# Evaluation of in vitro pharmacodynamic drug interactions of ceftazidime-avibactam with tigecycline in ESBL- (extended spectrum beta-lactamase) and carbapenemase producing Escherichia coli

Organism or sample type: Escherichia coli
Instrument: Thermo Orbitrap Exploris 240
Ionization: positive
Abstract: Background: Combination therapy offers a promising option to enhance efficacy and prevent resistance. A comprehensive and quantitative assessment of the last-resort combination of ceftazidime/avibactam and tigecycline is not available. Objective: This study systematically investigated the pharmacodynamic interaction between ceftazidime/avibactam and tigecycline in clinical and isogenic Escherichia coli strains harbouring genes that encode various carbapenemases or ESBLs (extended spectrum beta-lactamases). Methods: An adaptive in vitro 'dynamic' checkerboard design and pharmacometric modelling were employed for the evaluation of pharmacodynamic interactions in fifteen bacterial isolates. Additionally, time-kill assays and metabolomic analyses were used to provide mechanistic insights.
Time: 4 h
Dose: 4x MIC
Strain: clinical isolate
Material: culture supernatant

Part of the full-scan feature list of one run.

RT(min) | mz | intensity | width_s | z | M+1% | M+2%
0.75 | 270.243 | 4.8e5 | 6 | - | - | -
0.77 | 280.263 | 3.9e6 | 7 | 1 | 21 | -
0.77 | 326.378 | 2.9e6 | 6 | 1 | 22 | -
0.77 | 432.238 | 2.4e6 | 6 | 1 | 27 | -
0.77 | 294.242 | 2.3e6 | 7 | 1 | 15 | -
0.77 | 268.227 | 1.5e6 | 6 | 1 | 21 | -
0.77 | 312.253 | 9.2e5 | 7 | - | - | -
0.77 | 334.235 | 8.7e5 | 5 | - | - | -
0.77 | 610.183 | 8.1e5 | 7 | 1 | 48 | 34
0.77 | 336.251 | 8.1e5 | 5 | - | - | -
0.77 | 437.193 | 7.1e5 | 6 | - | - | -
0.77 | 453.167 | 7.0e5 | 6 | 1 | 23 | -
0.77 | 314.269 | 6.2e5 | 6 | - | - | -
0.77 | 310.237 | 6.1e5 | 5 | - | - | -
0.77 | 304.202 | 5.6e5 | 7 | - | - | -
0.77 | 119.085 | 5.5e5 | 6 | - | - | -
0.77 | 263.237 | 5.4e5 | 7 | - | - | -
0.78 | 387.193 | 4.1e6 | 6 | 1 | 17 | -
0.78 | 298.274 | 1.7e6 | 6 | 1 | 15 | -
0.78 | 313.248 | 1.6e6 | 6 | 1 | 22 | -
0.78 | 322.158 | 9.7e5 | 6 | - | - | -
0.78 | 292.227 | 8.5e5 | 7 | - | - | -
0.78 | 252.232 | 6.0e5 | 5 | - | - | -
0.78 | 278.248 | 5.9e5 | 7 | - | - | -
0.78 | 316.284 | 5.9e5 | 5 | - | - | -
0.78 | 324.174 | 5.5e5 | 5 | - | - | -
0.80 | 299.233 | 2.0e6 | 7 | 1 | 16 | -
0.80 | 333.217 | 1.7e6 | 6 | 1 | 22 | -
0.80 | 298.347 | 1.5e6 | 5 | 1 | 24 | -
0.80 | 347.233 | 1.5e6 | 5 | 1 | 20 | -
0.80 | 309.227 | 6.7e5 | 5 | - | - | -
0.80 | 343.222 | 5.5e5 | 5 | - | - | -
0.80 | 384.286 | 4.9e5 | 5 | - | - | -
0.82 | 304.300 | 4.6e6 | 6 | 1 | 23 | -
0.82 | 70.065 | 2.7e6 | 7 | - | - | -
0.82 | 368.425 | 1.1e6 | 5 | - | - | -
0.82 | 341.207 | 9.8e5 | 4 | - | - | -
0.82 | 242.284 | 6.8e5 | 6 | - | - | -
0.82 | 315.191 | 5.8e5 | 6 | - | - | -
0.82 | 284.331 | 5.6e5 | 4 | - | - | -
0.82 | 297.133 | 5.2e5 | 5 | - | - | -
0.82 | 301.175 | 4.7e5 | 6 | - | - | -
0.83 | 356.254 | 5.7e6 | 3 | - | - | -
0.83 | 305.186 | 3.8e6 | 4 | - | - | -
0.83 | 368.254 | 3.6e6 | 4 | - | - | -
0.83 | 453.307 | 3.2e6 | 4 | - | - | -
0.83 | 354.238 | 2.3e6 | 6 | 1 | 22 | -
0.83 | 690.506 | 2.0e6 | 3 | - | - | -
0.83 | 72.081 | 2.0e6 | 13 | - | - | -
0.83 | 261.159 | 1.9e6 | 5 | - | - | -
0.83 | 325.176 | 1.8e6 | 4 | - | - | -
0.83 | 331.201 | 1.7e6 | 4 | - | - | -
0.83 | 358.368 | 1.5e6 | 3 | - | - | -
0.83 | 181.133 | 1.5e6 | 4 | - | - | -
0.83 | 301.212 | 1.3e6 | 4 | - | - | -
0.83 | 402.238 | 1.2e6 | 3 | - | - | -
0.83 | 352.223 | 9.8e5 | 7 | - | - | -
0.83 | 489.270 | 8.8e5 | 3 | - | - | -
0.83 | 270.315 | 8.7e5 | 6 | - | - | -
0.83 | 420.249 | 8.6e5 | 3 | - | - | -
0.83 | 718.537 | 8.5e5 | 6 | - | - | -
0.85 | 489.306 | 5.1e6 | 3 | 1 | 32 | -
0.85 | 213.160 | 4.6e6 | 4 | - | - | -
0.85 | 392.254 | 3.8e6 | 4 | - | - | -
0.85 | 158.117 | 2.4e6 | 5 | - | - | -
0.85 | 505.301 | 2.3e6 | 3 | - | - | -
0.85 | 558.327 | 2.2e6 | 3 | - | - | -
0.85 | 473.275 | 1.9e6 | 5 | - | - | -
0.85 | 324.191 | 1.3e6 | 12 | - | - | -
0.85 | 452.276 | 1.0e6 | 5 | - | - | -
0.85 | 425.276 | 8.3e5 | 5 | - | - | -
0.85 | 247.144 | 7.2e5 | 6 | - | - | -
0.85 | 358.233 | 6.8e5 | 4 | - | - | -
0.85 | 386.228 | 6.6e5 | 6 | - | - | -
0.85 | 381.215 | 6.3e5 | 7 | - | - | -
0.85 | 359.181 | 6.0e5 | 4 | - | - | -
0.85 | 296.196 | 5.4e5 | 10 | - | - | -
0.85 | 414.259 | 4.9e5 | 5 | - | - | -
0.86 | 257.186 | 3.4e6 | 10 | - | - | -
0.86 | 193.170 | 1.3e6 | 6 | - | - | -
0.86 | 423.260 | 1.3e6 | 6 | - | - | -
0.86 | 371.181 | 1.0e6 | 4 | - | - | -
0.86 | 369.165 | 9.6e5 | 6 | - | - | -
0.86 | 442.266 | 9.0e5 | 4 | - | - | -
0.86 | 287.196 | 8.1e5 | 7 | - | - | -
0.86 | 417.216 | 7.2e5 | 5 | - | - | -
0.86 | 460.263 | 6.5e5 | 5 | - | - | -
0.86 | 179.154 | 5.5e5 | 13 | - | - | -
0.86 | 337.223 | 5.1e5 | 16 | - | - | -
0.86 | 600.396 | 4.9e5 | 11 | - | - | -
0.88 | 429.271 | 1.1e6 | 7 | 1 | 30 | -
0.88 | 553.801 | 9.2e5 | 6 | - | - | -
0.88 | 511.287 | 7.8e5 | 6 | - | - | -
0.88 | 561.798 | 4.6e5 | 5 | - | - | -
0.89 | 303.214 | 1.2e6 | 6 | - | - | -
0.89 | 291.170 | 8.8e5 | 13 | - | - | -
0.89 | 376.255 | 8.4e5 | 6 | - | - | -
0.91 | 118.086 | 4.7e6 | 35 | - | - | -
0.91 | 586.286 | 9.5e5 | 6 | 1 | 27 | -
0.91 | 183.113 | 6.5e5 | 27 | - | - | -
0.91 | 397.244 | 5.1e5 | 13 | - | - | -
0.92 | 415.255 | 2.8e6 | 11 | 1 | 21 | -
0.92 | 497.271 | 2.4e6 | 8 | 1 | 22 | -
0.92 | 411.260 | 1.6e6 | 15 | 1 | 22 | -
0.92 | 479.262 | 1.1e6 | 11 | 1 | 32 | -
0.92 | 440.250 | 8.9e5 | 11 | - | - | -
0.92 | 364.184 | 8.1e5 | 9 | - | - | -
0.92 | 527.282 | 7.8e5 | 9 | 1 | 34 | -
0.92 | 261.127 | 6.8e5 | 13 | - | - | -
0.92 | 519.253 | 5.5e5 | 7 | - | - | -
0.92 | 380.158 | 5.4e5 | 8 | - | - | -
0.92 | 464.292 | 4.8e5 | 10 | - | - | -
0.94 | 227.139 | 2.5e6 | 15 | 1 | 14 | -
0.94 | 270.192 | 1.7e6 | 20 | - | - | -
0.94 | 196.116 | 8.3e5 | 13 | - | - | -
0.94 | 243.170 | 4.8e5 | 15 | - | - | -
0.95 | 259.165 | 1.2e6 | 11 | - | - | -
0.95 | 321.181 | 1.1e6 | 8 | - | - | -
0.95 | 333.221 | 7.3e5 | 17 | - | - | -
0.97 | 191.154 | 2.6e6 | 12 | - | - | -
0.97 | 376.186 | 2.5e6 | 11 | - | - | -
0.97 | 255.170 | 2.5e6 | 12 | 1 | 17 | -
0.97 | 479.297 | 1.9e6 | 14 | 1 | 21 | -
0.97 | 340.186 | 1.2e6 | 7 | - | - | -
0.97 | 485.260 | 1.1e6 | 6 | - | - | -
0.97 | 151.123 | 8.8e5 | 16 | - | - | -
0.97 | 243.149 | 7.1e5 | 10 | - | - | -
0.97 | 675.464 | 4.8e5 | 12 | - | - | -
0.99 | 166.086 | 3.9e6 | 46 | - | - | -
0.99 | 463.289 | 2.1e6 | 11 | - | - | -
0.99 | 261.123 | 1.5e6 | 17 | 1 | 21 | -
0.99 | 371.229 | 1.2e6 | 16 | 1 | 20 | -
0.99 | 584.328 | 1.0e6 | 6 | 1 | 27 | 40
0.99 | 247.111 | 8.9e5 | 12 | - | - | -
0.99 | 178.068 | 8.4e5 | 6 | - | - | -
0.99 | 449.273 | 8.3e5 | 9 | - | - | -
0.99 | 225.123 | 7.7e5 | 29 | - | - | -
0.99 | 360.158 | 7.7e5 | 7 | - | - | -
0.99 | 328.186 | 6.4e5 | 14 | - | - | -
0.99 | 369.213 | 4.7e5 | 7 | - | - | -
1.00 | 366.236 | 4.8e6 | 13 | 1 | 27 | -
1.00 | 332.218 | 3.8e6 | 19 | - | - | -
1.00 | 586.380 | 2.7e6 | 7 | 1 | 32 | -
1.00 | 181.097 | 2.3e6 | 23 | 1 | 12 | 76
1.00 | 471.245 | 2.2e6 | 6 | - | - | -
1.00 | 120.081 | 1.4e6 | 25 | - | - | -
1.00 | 346.261 | 1.2e6 | 6 | - | - | -
1.00 | 213.123 | 1.2e6 | 22 | - | - | -
1.00 | 316.129 | 1.1e6 | 6 | 1 | 26 | -
1.00 | 783.541 | 1.1e6 | 6 | - | - | -
1.00 | 380.194 | 1.0e6 | 11 | 1 | 27 | -
1.00 | 780.521 | 8.5e5 | 6 | 1 | 45 | -
1.00 | 201.123 | 7.6e5 | 19 | - | - | -
1.00 | 412.223 | 7.3e5 | 6 | - | - | -
1.00 | 295.111 | 7.3e5 | 7 | - | - | -
1.00 | 211.108 | 6.5e5 | 25 | - | - | -
1.00 | 378.213 | 6.4e5 | 18 | - | - | -
1.00 | 585.433 | 6.2e5 | 8 | - | - | -
1.00 | 620.364 | 5.6e5 | 8 | - | - | -
1.00 | 588.342 | 5.5e5 | 6 | - | - | -
1.00 | 406.197 | 5.2e5 | 9 | - | - | -
1.00 | 770.537 | 4.6e5 | 6 | - | - | -
1.02 | 588.432 | 4.3e6 | 6 | 1 | 29 | -
1.02 | 382.210 | 3.5e6 | 12 | 1 | 19 | 8
1.02 | 683.469 | 3.5e6 | 6 | 1 | 38 | -
1.02 | 326.207 | 3.2e6 | 23 | 1 | 18 | 12
1.02 | 659.469 | 3.1e6 | 11 | 1 | 43 | 9
1.02 | 657.454 | 3.0e6 | 11 | 1 | 40 | -
1.02 | 289.154 | 2.9e6 | 6 | 1 | 24 | -
1.02 | 199.180 | 2.4e6 | 7 | - | - | -
1.02 | 376.223 | 2.1e6 | 7 | 1 | 32 | -
1.02 | 330.238 | 2.0e6 | 10 | 1 | 17 | -
1.02 | 461.273 | 1.9e6 | 14 | 1 | 25 | -
1.02 | 709.482 | 1.8e6 | 7 | 1 | 38 | -
1.02 | 318.202 | 1.7e6 | 13 | 1 | 13 | -
1.02 | 364.220 | 1.6e6 | 11 | 1 | 15 | -
1.02 | 374.228 | 1.5e6 | 17 | - | - | -
1.02 | 414.279 | 1.5e6 | 7 | - | - | -
1.02 | 707.467 | 1.4e6 | 6 | 1 | 48 | -
1.02 | 489.274 | 1.3e6 | 19 | 1 | 22 | -
1.02 | 185.165 | 1.1e6 | 15 | - | - | -
1.02 | 505.301 | 9.8e5 | 7 | - | - | -
1.02 | 445.302 | 8.7e5 | 7 | - | - | -
1.02 | 171.149 | 8.7e5 | 25 | - | - | -
1.02 | 681.451 | 8.6e5 | 15 | 1 | 42 | -
1.02 | 511.332 | 8.5e5 | 10 | - | - | -
1.02 | 477.247 | 8.5e5 | 15 | 1 | 27 | -
1.02 | 408.249 | 7.5e5 | 8 | - | - | -
1.02 | 548.284 | 7.1e5 | 9 | - | - | -
1.02 | 414.235 | 6.5e5 | 14 | - | - | -
1.02 | 329.220 | 6.4e5 | 7 | - | - | -
1.02 | 228.416 | 5.7e5 | 15 | - | - | -
1.02 | 435.258 | 5.5e5 | 16 | - | - | -
1.02 | 755.509 | 5.2e5 | 9 | - | - | -
1.02 | 302.207 | 5.2e5 | 9 | - | - | -
1.02 | 345.251 | 5.1e5 | 8 | - | - | -
1.02 | 556.333 | 5.0e5 | 7 | - | - | -
1.02 | 242.158 | 4.6e5 | 10 | - | - | -
1.03 | 199.108 | 3.4e6 | 21 | 1 | 13 | -
1.03 | 655.438 | 2.5e6 | 9 | 1 | 41 | -
